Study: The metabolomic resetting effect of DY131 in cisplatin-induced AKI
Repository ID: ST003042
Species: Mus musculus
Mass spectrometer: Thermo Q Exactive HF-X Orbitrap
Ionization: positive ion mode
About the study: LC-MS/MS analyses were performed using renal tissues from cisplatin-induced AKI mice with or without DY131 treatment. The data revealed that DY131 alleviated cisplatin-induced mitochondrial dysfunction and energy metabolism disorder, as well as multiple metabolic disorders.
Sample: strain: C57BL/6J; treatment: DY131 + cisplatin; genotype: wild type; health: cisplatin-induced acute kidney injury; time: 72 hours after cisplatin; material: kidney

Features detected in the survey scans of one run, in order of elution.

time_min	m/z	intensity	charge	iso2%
8.70	115.1	3.0e4	-	-
8.70	1037.2	3.0e4	-	-
8.70	1036.8	3.0e4	-	-
8.70	267.1	9.7e3	-	-
8.71	277.1	2.5e4	-	-
8.71	254.1	1.2e4	-	-
8.73	948.2	1.2e5	1	-
8.73	948.4	1.1e5	-	-
8.73	205.2	8.8e4	-	-
8.73	133.1	8.0e4	-	-
8.73	285.1	7.7e4	-	-
8.73	947.9	6.2e4	1	-
8.73	200.1	3.9e4	-	-
8.73	302.9	1.7e4	-	-
8.73	433.3	1.2e4	-	-
8.75	391.1	2.4e4	-	-
8.75	195.1	2.1e4	-	-
8.75	164.1	1.8e4	-	-
8.75	292.2	1.3e4	-	-
8.76	484.3	2.5e5	1	-
8.76	288.3	2.0e5	-	-
8.76	270.1	1.5e4	-	-
8.76	279.0	1.0e4	-	-
8.76	260.1	9.9e3	-	-
8.76	214.1	8.6e3	-	-
8.78	664.8	1.6e5	1	-
8.78	665.3	1.1e5	-	-
8.78	673.8	2.4e4	-	-
8.78	107.1	2.0e4	-	-
8.78	380.9	1.8e4	-	-
8.78	221.1	1.6e4	-	-
8.78	426.0	1.1e4	-	-
8.79	673.3	4.5e4	-	-
8.79	381.7	2.1e4	-	-
8.79	210.1	1.5e4	-	-
8.79	537.1	7.3e3	-	-
8.81	116.1	2.1e5	-	-
8.81	285.1	6.1e4	-	-
8.81	197.1	4.0e4	-	-
8.81	281.2	1.2e4	-	-
8.82	209.2	5.2e4	-	-
8.82	244.2	1.9e4	-	-
8.84	328.7	1.1e5	-	-
8.84	279.7	3.4e4	-	-
8.84	174.5	2.5e4	-	-
8.84	195.1	2.1e4	-	-
8.86	165.0	1.5e5	-	-
8.86	158.1	7.5e4	-	-
8.86	329.2	3.5e4	-	-
8.86	305.1	9.6e3	-	-
8.87	320.2	4.7e4	-	-
8.87	322.2	1.9e4	-	-
8.87	81.0	1.1e4	-	-
8.87	82.1	1.0e4	-	-
8.89	104.1	2.8e5	-	-
8.89	288.3	2.1e5	1	-
8.89	191.1	8.2e4	-	-
8.89	325.2	2.7e4	-	-
8.89	260.0	2.4e4	-	-
8.89	269.1	2.2e4	-	-
8.89	428.0	1.7e4	-	-
8.90	301.2	7.8e4	-	-
8.90	891.4	2.5e4	-	-
8.92	203.1	3.8e4	-	-
8.92	221.1	1.4e4	-	-
8.94	236.1	5.4e4	-	-
8.94	210.2	2.0e4	-	-
8.94	198.1	1.6e4	-	-
8.94	214.1	1.5e4	-	-
8.94	245.2	1.2e4	-	-
8.95	975.9	2.8e4	-	-
8.95	179.1	2.1e4	-	-
8.95	341.2	1.2e4	-	-
8.97	976.3	9.7e4	-	-
8.97	878.8	5.6e4	-	-
8.97	976.1	5.0e4	-	-
8.97	799.0	4.6e4	-	-
8.97	879.0	4.2e4	-	-
8.97	976.0	3.8e4	-	-
8.97	798.8	2.3e4	-	-
8.97	279.0	1.7e4	-	-
8.98	84.1	3.6e5	-	-
8.98	976.3	6.1e4	-	-
8.98	356.2	4.0e4	-	-
8.98	891.5	3.5e4	-	-
8.98	990.6	3.5e4	-	-
8.98	399.1	2.0e4	-	-
8.98	276.0	1.3e4	-	-
9.00	165.0	1.3e5	-	-
9.00	240.1	7.3e4	-	-
9.00	157.1	6.3e4	-	-
9.00	311.2	2.2e4	-	-
9.00	213.2	2.0e4	-	-
9.00	76.1	1.0e4	-	-
9.02	260.2	3.8e5	-	-
9.02	218.1	7.6e4	-	-
9.02	256.3	3.6e4	-	-
9.02	242.2	2.2e4	-	-
9.02	270.1	1.3e4	-	-
9.03	311.2	1.8e4	-	-
